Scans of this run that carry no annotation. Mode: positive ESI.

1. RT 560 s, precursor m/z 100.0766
100.0778 100.0
82.9339 7.7

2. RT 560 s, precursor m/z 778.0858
693.9904 100.0
778.0890 40.8
736.0355 28.3
737.0425 13.7
449.9577 9.2
694.9933 9.1
581.9825 6.7
561.9620 5.4
297.9386 4.8
236.9597 4.7
283.2711 4.1

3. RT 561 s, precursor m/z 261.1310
261.1298 100.0
97.0710 33.7
155.0805 26.6
107.0679 15.5
183.1173 13.8
256.8867 12.8
198.7890 6.1
244.2244 6.1

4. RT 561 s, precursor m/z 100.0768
100.0780 100.0
99.0555 41.1

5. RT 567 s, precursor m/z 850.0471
808.0026 100.0
850.0475 55.2
808.9975 14.6
847.6448 11.3
675.9764 10.4
655.9787 5.3
543.9758 5.2
291.2127 4.4
203.1246 4.3
253.2182 4.3

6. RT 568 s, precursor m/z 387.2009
387.1983 100.0
385.2561 39.6
193.1132 21.5
110.1020 21.0
327.0024 20.2
122.0658 17.1
341.1945 16.8
327.0745 14.7
385.2959 14.4
281.2554 14.2
385.3756 13.6
317.1533 12.6
197.1315 8.9
368.3383 8.9
128.0946 7.6
371.2708 6.0
281.1765 4.7
333.2373 4.7
385.1948 4.7

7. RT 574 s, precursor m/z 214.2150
214.2146 100.0
195.1364 31.9

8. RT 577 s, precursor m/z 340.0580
340.0562 100.0
338.3447 49.2
322.3289 13.4
193.1913 11.0
240.0660 9.4
283.1545 9.2
135.1173 7.9
157.1356 7.0
279.1406 6.3
219.1311 5.2
338.2195 5.0
338.2539 4.6
279.1707 3.7

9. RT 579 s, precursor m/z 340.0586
340.0592 100.0
338.3441 28.8
121.1025 9.4
282.2533 8.2
86.0604 8.1
171.1337 7.1
281.2345 6.9
221.1477 6.2
225.0338 5.9
197.0432 5.5
254.1457 5.5
149.1374 1.7

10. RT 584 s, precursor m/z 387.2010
387.1991 100.0
253.0731 25.2
249.2126 20.0
309.1712 19.4
339.3534 18.7
385.1722 18.4
141.0591 18.1
168.0773 15.2
139.0718 13.9
385.2554 13.9
225.0390 13.2
223.0600 12.9
255.1280 12.9
264.0582 11.9
139.1100 11.6
327.0180 6.8

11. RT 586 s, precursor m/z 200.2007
200.1991 100.0
186.8490 3.2

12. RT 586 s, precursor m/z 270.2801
243.1998 100.0
228.2326 83.6
224.2299 32.7

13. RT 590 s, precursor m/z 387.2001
327.0104 100.0
259.0725 97.0
81.0308 91.0
362.8496 89.5
311.1786 77.6
385.2489 77.6
385.3120 73.1
317.1144 71.6
304.1077 68.6
335.1755 64.2
338.3434 59.7
231.1800 53.7
183.1052 50.7
351.0449 50.7
155.0720 41.8
385.4240 41.8
75.0552 26.9
164.9511 26.9
214.9045 26.9
380.1625 19.4

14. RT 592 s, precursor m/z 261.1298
261.1324 100.0
183.1019 20.0
108.0753 18.4
97.0660 16.9
182.0886 11.8
203.1459 11.3

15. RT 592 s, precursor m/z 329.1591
329.1588 100.0
107.0853 33.1
217.8811 14.0
95.0462 12.8
163.1050 12.8
179.1033 12.1
239.2305 10.4
245.8802 9.9
327.3688 8.5
183.0552 5.6

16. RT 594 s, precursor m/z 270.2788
197.0791 100.0
181.1221 45.0
268.2624 37.3

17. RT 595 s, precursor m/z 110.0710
110.0760 100.0

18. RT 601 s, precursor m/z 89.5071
87.0047 100.0
88.0033 6.4
77.9960 5.2
86.0036 4.6

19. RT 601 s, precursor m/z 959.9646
959.9725 100.0
827.6680 5.1
713.9532 4.8
940.0161 4.1
825.9707 3.8
279.9197 3.6
113.1071 3.6
252.8252 3.4
592.8261 3.4
543.7955 3.3
475.0880 3.2
194.9993 3.1
750.5914 2.9
740.6328 2.8
228.8087 2.8
435.2248 2.8
353.1697 2.7
402.8040 2.7
429.1597 2.6
471.1335 2.6
505.1578 2.6
232.9502 2.5

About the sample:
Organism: Homo sapiens
MS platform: maXis
Preparation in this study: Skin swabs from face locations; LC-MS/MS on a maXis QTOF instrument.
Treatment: Colgate facial cleanser
Material: facial skin swab
Time: day 14, 0 hours after use
Title: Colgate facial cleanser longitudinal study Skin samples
